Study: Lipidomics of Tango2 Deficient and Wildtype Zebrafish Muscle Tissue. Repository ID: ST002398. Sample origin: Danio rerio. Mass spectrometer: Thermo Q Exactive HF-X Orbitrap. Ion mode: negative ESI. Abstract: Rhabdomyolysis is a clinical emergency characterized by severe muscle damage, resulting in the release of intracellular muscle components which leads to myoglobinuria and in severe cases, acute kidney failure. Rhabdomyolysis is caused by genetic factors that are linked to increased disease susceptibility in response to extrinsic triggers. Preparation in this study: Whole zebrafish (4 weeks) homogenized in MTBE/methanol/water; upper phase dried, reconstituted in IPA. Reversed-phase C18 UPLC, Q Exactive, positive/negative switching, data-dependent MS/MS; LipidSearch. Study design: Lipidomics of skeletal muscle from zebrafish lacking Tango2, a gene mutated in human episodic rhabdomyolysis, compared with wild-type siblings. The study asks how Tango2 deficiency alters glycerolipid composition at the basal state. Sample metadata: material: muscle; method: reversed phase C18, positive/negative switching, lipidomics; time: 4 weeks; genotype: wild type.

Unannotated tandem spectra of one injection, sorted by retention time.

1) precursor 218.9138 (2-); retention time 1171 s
61.9872	33
128.8695	30
129.8665	60
160.8414	59
172.8834	24
174.9893	100
175.0369	28
198.9818	36
198.9994	28
201.8349	92

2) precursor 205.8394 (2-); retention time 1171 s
125.8724	100
157.8625	24
160.8416	28
161.8494	27
162.9823	4
205.8404	4

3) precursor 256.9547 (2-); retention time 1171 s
138.9643	8
166.9592	10
182.9542	19
210.9495	28
218.1461	3
219.8455	48
220.8453	31
221.8424	100
228.9609	12

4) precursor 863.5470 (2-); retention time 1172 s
60.7521	36
60.7552	25
61.7275	19
89.9184	20
99.3749	20
112.1617	19
213.0138	52
215.9404	100
215.9671	92
534.5250	19

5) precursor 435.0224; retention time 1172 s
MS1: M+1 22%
174.9561	1
233.0072	1
327.0051	2
347.0106	2
352.2891	1
354.9906	1
367.0201	1
401.9732	1
415.0155	2
435.0232	100

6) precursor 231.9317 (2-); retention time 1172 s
99.9249	60
100.9327	29
115.9197	42
116.9278	31
127.8695	100
143.9514	32
175.9416	60
181.8970	45
186.9345	29
187.9416	45

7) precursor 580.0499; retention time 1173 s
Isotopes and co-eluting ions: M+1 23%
60.8853	1
60.9351	1
215.1620	4
215.1976	4
215.2267	1
367.0359	9
491.0456	2
559.0362	2
560.0441	2
580.0499	100

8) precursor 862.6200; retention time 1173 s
65.9120	20
110.1377	28
213.0149	43
219.1080	100
741.7562	26

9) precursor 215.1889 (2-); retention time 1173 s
122.8935	3
125.8725	100
126.8803	6
157.8626	26
170.8707	4
182.8589	8
194.9869	4

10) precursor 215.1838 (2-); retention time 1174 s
122.8934	5
125.8725	100
126.8803	7
157.8625	29
170.8699	4
182.8600	6
194.9880	4
219.1178	3

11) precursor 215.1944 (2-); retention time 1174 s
122.8935	4
125.8725	100
126.8802	7
157.8626	31
170.8705	4
182.8591	6
194.9875	4

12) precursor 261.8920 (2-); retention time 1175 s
160.8416	42
217.6062	16
219.8455	100
223.8396	68
225.8371	11
228.9028	22
242.9186	20
246.8692	39
261.8924	50
279.8571	18

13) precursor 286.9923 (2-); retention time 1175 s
59.0238	5
60.5795	4
60.5826	3
73.0396	4
219.0202	6
219.0448	5
226.9937	3
236.9955	7
266.9841	12
286.9926	100

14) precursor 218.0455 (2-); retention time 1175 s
127.8695	100
128.8775	8
159.8595	27
172.8679	4
174.9899	3
181.8971	7

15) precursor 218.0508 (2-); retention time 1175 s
127.8695	100
128.8775	8
159.8595	27
174.9894	4
181.8973	7
215.2518	10
215.2787	4

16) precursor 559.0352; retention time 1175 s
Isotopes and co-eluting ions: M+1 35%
52.9775	2
215.2380	10
215.2646	14
327.8772	2
526.8606	2
527.4434	2
539.0250	3
559.0360	100

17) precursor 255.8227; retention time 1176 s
219.8455	100

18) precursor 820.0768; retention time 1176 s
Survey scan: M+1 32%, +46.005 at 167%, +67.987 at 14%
60.9337	37
86.0700	12
123.9663	16
336.6716	15
701.6741	23
820.0761	100

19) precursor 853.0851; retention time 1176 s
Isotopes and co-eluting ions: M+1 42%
76.0156	13
79.8987	14
219.0234	32
219.0481	33
253.7433	15
435.1165	17
502.9190	16
853.0895	100

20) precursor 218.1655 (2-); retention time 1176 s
127.8695	100
128.8778	7
159.8595	27
172.8674	3
174.9892	5
181.8969	7

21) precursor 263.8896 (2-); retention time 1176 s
162.8388	25
217.8504	10
218.0077	23
221.8426	100
228.9030	11
230.8998	12
244.9160	10
248.8665	45
263.8896	47
281.8547	8

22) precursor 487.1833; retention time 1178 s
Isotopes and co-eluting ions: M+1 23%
60.9380	10
73.0397	76
85.0396	7
173.0578	13
215.0420	8
215.0671	50
259.1068	100
301.1180	4
450.1486	3
487.1841	68

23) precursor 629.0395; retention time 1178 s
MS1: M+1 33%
60.9359	3
215.0028	2
215.0328	8
215.0693	8
215.0972	2
215.1248	1
609.0278	1
629.0399	100

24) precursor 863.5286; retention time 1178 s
64.0122	21
198.0486	21
213.0153	83
219.1095	100
277.1468	23
430.7542	21

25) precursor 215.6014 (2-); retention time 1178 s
125.8725	100
126.8803	7
157.8626	27
170.8702	4

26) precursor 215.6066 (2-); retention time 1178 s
125.8724	100
126.8802	8
157.8626	27
170.8705	4

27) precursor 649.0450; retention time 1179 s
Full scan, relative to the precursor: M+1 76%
60.9320	3
213.0149	3
347.0150	2
367.0204	3
435.0233	20
501.0071	2
580.0499	3
629.0372	4
636.1412	2
649.0463	100

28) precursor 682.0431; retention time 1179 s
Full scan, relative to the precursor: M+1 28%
60.9335	12
92.9946	5
143.0102	21
213.0142	43
239.0125	5
453.0333	100
455.5003	5
637.2949	5
650.0507	8
682.0416	47

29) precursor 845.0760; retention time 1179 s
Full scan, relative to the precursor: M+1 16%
69.0568	35
257.8594	33
271.1095	34
445.6502	38
588.0065	40
647.7181	38
845.0768	100

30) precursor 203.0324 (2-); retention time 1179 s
123.8771	5
159.0422	100
160.8923	4
203.0323	35
221.8426	7

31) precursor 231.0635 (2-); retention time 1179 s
99.9251	11
127.8694	17
140.9600	26
156.9549	26
159.0423	35
167.0674	24
175.9410	12
184.9500	100
187.9417	9
231.0639	88

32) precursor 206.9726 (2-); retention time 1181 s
118.9922	47
125.8725	24
127.8695	43
157.8626	7
159.8596	11
162.8385	19
162.9824	100
163.8465	21
174.8606	7
206.9721	27

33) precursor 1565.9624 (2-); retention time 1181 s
135.4198	50
147.6260	55
208.9139	52
301.6402	100
710.7362	96
710.9237	75
1168.5952	71
1348.0825	56

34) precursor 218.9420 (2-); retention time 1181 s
127.8695	38
129.8668	71
160.8418	74
174.9893	93
175.0374	32
184.8761	36
198.9815	47
201.8346	100
201.8791	43
202.8872	44

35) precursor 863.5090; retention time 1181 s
60.9286	78
60.9318	39
107.0871	38
213.0146	100
301.7162	57
435.0240	61
702.4361	75

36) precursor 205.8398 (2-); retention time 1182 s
125.8724	100
157.8625	26
160.8416	29
161.8494	28
205.8401	3

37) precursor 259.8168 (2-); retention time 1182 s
219.0249	3
221.8424	100
223.8394	63

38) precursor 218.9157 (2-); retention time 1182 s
61.9872	38
129.8665	69
160.8420	77
174.9898	100
175.0369	31
184.8770	36
198.9821	40
201.8343	91
201.8789	38
216.4281	91

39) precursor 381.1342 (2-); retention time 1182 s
60.7049	3
92.7205	2
94.2370	2
154.0528	11
208.0755	11
216.4131	24
240.0661	6
340.9871	8
360.9920	4
381.1341	100

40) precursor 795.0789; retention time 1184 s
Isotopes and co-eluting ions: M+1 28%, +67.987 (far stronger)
166.1544	15
213.0137	17
217.0387	100
224.1514	14
328.1387	16
385.8863	14
736.6938	14
740.2728	14
740.4360	19
795.0806	52

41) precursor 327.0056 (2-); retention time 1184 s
60.6616	2
60.6644	2
85.6840	2
195.9669	2
217.0225	13
240.9902	2
242.9836	2
286.9928	10
307.0013	23
327.0054	100

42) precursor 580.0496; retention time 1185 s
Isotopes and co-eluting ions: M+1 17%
109.9520	1
219.0291	3
367.0352	9
374.9857	1
425.0299	1
445.2471	1
491.0447	2
559.0395	2
560.0425	2
580.0500	100

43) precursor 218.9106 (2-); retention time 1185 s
61.9873	33
127.8693	34
129.8669	50
160.8415	57
174.9896	100
184.8763	39
198.9824	32
201.8344	85
201.8789	38
202.8869	37

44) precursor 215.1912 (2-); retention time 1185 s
122.8931	4
125.8724	100
126.8802	8
157.8625	29
170.8701	3
182.8589	6
194.9871	4

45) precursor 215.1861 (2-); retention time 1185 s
122.8934	3
125.8724	100
126.8804	7
157.8626	27
182.8588	6
194.9875	4

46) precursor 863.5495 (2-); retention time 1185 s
60.9290	94
101.0219	43
115.8450	40
145.5517	46
213.0137	100
215.5202	43
526.6392	43
702.3825	81
770.9496	49
825.5452	54

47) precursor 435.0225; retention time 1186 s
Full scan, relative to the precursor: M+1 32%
73.0674	1
174.9557	1
233.0087	1
327.0061	2
347.0129	2
367.0204	1
395.0094	2
415.0201	2
435.0232	100

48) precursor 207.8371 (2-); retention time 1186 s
125.8725	51
127.8695	100
157.8624	12
159.8595	25
162.8386	40
163.8465	38
163.9860	5
176.8584	3
207.8376	5

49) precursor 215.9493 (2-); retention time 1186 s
125.8725	100
126.8805	7
157.8625	27
170.8706	3

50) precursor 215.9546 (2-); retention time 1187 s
125.8725	100
126.8808	7
157.8626	27
170.8703	4
218.0511	4

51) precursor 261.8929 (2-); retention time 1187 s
160.8415	18
210.8922	12
218.0482	13
219.8454	100
223.8393	67
228.9027	21
242.9183	24
246.8693	40
261.8928	51
279.8578	17

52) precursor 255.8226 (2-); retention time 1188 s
219.8455	100

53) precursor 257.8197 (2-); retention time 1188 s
219.8455	47
221.8425	100

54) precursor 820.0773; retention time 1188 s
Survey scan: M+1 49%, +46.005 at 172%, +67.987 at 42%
60.9323	37
60.9354	16
119.8969	13
153.0304	13
213.1166	15
278.0395	17
301.7051	48
692.2289	16
701.9069	23
820.0750	100

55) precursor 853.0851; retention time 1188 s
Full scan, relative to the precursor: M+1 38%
160.1956	19
213.0138	18
218.8601	20
219.0324	100

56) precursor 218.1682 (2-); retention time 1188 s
127.8695	100
128.8778	7
159.8595	29
172.8681	4
174.9898	4
181.8972	6

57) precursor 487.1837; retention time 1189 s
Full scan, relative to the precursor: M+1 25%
60.9344	5
60.9379	6
73.0397	64
85.0397	5
173.0582	8
215.0476	20
215.0741	30
259.1069	100
318.9487	3
487.1825	58

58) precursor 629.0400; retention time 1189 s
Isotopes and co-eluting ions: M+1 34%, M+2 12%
121.8520	1
125.9211	1
191.9946	2
219.1031	7
280.3263	1
481.0046	2
609.0302	2
629.0395	100

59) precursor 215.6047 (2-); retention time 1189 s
125.8724	100
126.8802	7
157.8626	27
170.8705	4

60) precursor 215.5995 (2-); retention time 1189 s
125.8724	100
126.8802	7
157.8625	28
170.8703	4

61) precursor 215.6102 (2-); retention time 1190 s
125.8725	100
126.8803	6
157.8626	28
170.8704	4

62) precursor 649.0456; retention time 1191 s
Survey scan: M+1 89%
60.9325	4
213.0151	3
341.9560	2
405.2286	1
435.0231	20
537.2479	2
545.2690	2
580.0539	3
629.0447	3
649.0458	100

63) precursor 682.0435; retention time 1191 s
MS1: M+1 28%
60.9306	11
92.9945	5
143.0106	25
213.0146	42
239.0116	8
301.7033	10
452.9664	7
453.0338	100
650.0502	11
682.0423	50

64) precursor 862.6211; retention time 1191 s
60.9308	39
60.9339	65
135.9106	36
193.0083	38
213.0145	100
231.1476	39
301.7103	85
347.7900	44
439.2587	38
701.7212	76

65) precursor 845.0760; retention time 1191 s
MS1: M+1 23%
107.8774	40
342.3281	51
425.4777	44
845.0753	100

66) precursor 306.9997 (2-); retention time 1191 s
60.6476	5
96.9591	5
100.8912	3
214.9264	5
217.2833	5
217.3084	14
259.6128	3
266.9866	7
286.9925	30
306.9997	100

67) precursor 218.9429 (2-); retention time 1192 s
61.9871	37
127.8691	29
129.8665	60
160.8419	67
170.9870	33
174.9895	100
198.9817	39
201.8352	56
201.8790	34
202.8871	45

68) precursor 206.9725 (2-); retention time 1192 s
118.9922	51
125.8724	27
127.8695	48
157.8625	6
159.8594	11
162.8385	20
162.9824	100
163.8464	21
174.8599	5
206.9718	28

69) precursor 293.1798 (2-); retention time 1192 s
57.1217	2
60.9377	3
60.9406	2
73.4324	2
96.9592	44
101.5701	2
164.8356	3
184.8775	2
252.9893	4
293.1799	100

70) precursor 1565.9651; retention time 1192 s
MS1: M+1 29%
217.6234	100
232.5957	22
326.4361	20
398.5079	27

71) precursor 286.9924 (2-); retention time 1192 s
60.6302	3
64.5634	2
73.0395	2
216.9887	2
217.6100	14
226.9931	3
236.9953	6
247.0009	3
266.9850	14
286.9925	100

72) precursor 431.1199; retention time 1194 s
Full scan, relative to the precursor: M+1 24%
57.0085	7
143.0494	6
171.0566	7
173.0578	41
199.0374	63
219.0059	13
231.0094	6
231.0753	100
411.0032	9
431.1155	18

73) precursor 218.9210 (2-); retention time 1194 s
61.9872	35
127.8693	33
129.8665	76
160.8416	82
174.9897	100
184.8764	38
198.9817	39
201.8346	93
201.8800	31
202.8864	48

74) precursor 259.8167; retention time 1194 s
221.8424	100
223.8394	61
259.8169	3

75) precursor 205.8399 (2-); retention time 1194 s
125.8724	100
157.8625	24
160.8416	29
161.8495	27
205.8401	3

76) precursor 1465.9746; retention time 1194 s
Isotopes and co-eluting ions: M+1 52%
134.8702	30
288.6960	37
709.1148	100
933.7092	34

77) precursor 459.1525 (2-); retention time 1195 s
60.9317	4
245.0909	100
459.1520	26

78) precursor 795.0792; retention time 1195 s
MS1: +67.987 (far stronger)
60.9380	41
60.9411	56
77.9072	33
92.0530	33
125.0203	29
310.6894	35
411.5022	40
711.7718	100
711.8987	38
795.0755	93

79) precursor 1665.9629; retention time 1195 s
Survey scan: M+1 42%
146.6592	56
154.3045	44
568.8890	45
712.0126	100

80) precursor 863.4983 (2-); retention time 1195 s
60.9276	47
60.9307	68
95.8277	38
136.3019	37
169.2900	37
185.9625	39
213.0145	100
301.7044	95
314.4088	39
701.9004	65

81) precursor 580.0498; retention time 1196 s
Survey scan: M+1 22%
215.2499	3
367.0349	9
396.8593	1
471.0346	1
508.5956	1
510.2745	1
559.0350	2
560.0431	1
580.0504	100

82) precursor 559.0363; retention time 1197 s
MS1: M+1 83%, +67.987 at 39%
58.0341	2
121.9083	2
132.9776	2
219.1262	6
235.9997	2
360.1289	2
451.0156	2
539.0308	2
559.0363	100

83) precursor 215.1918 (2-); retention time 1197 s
122.8935	3
125.8725	100
126.8804	8
157.8625	26
170.8707	4
182.8598	6
194.9875	4
219.1151	4

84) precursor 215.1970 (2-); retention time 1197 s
122.8932	4
125.8725	100
126.8802	8
157.8626	28
170.8702	4
182.8603	5
194.9878	4

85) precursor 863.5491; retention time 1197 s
60.9277	76
60.9309	44
213.0143	100
301.7097	68
330.7077	35
458.1120	40
702.4710	49

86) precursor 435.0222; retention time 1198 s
219.1233	2
230.2636	1
306.9980	1
327.0045	2
347.0125	2
347.0759	1
348.0963	1
395.0128	1
415.0217	1
435.0233	100

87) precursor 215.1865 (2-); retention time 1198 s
122.8939	3
125.8725	100
126.8802	7
157.8626	28
170.8705	5
182.8595	6
194.9873	4

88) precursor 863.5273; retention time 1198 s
149.0737	18
155.8038	22
213.0136	43
219.0902	100
310.8773	21
657.0251	22

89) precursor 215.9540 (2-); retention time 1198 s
125.8725	100
126.8806	7
157.8625	28
170.8704	4

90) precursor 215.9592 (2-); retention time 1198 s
125.8725	100
126.8807	8
157.8625	28
170.8705	4

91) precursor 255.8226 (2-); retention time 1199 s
219.8455	100

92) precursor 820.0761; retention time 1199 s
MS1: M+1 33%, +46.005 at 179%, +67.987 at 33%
60.9333	47
192.7899	16
307.8915	14
309.9795	14
702.2592	27
820.0729	100

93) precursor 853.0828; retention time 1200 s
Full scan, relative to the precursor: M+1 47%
64.0923	16
86.0526	14
98.0674	16
213.0147	21
218.0393	35
218.0662	48
394.1310	16
853.0919	100

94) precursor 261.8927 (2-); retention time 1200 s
160.8417	15
210.8925	9
218.0373	13
219.8455	100
223.8395	63
228.9029	17
242.9188	18
246.8695	37
261.8928	52
279.8575	18
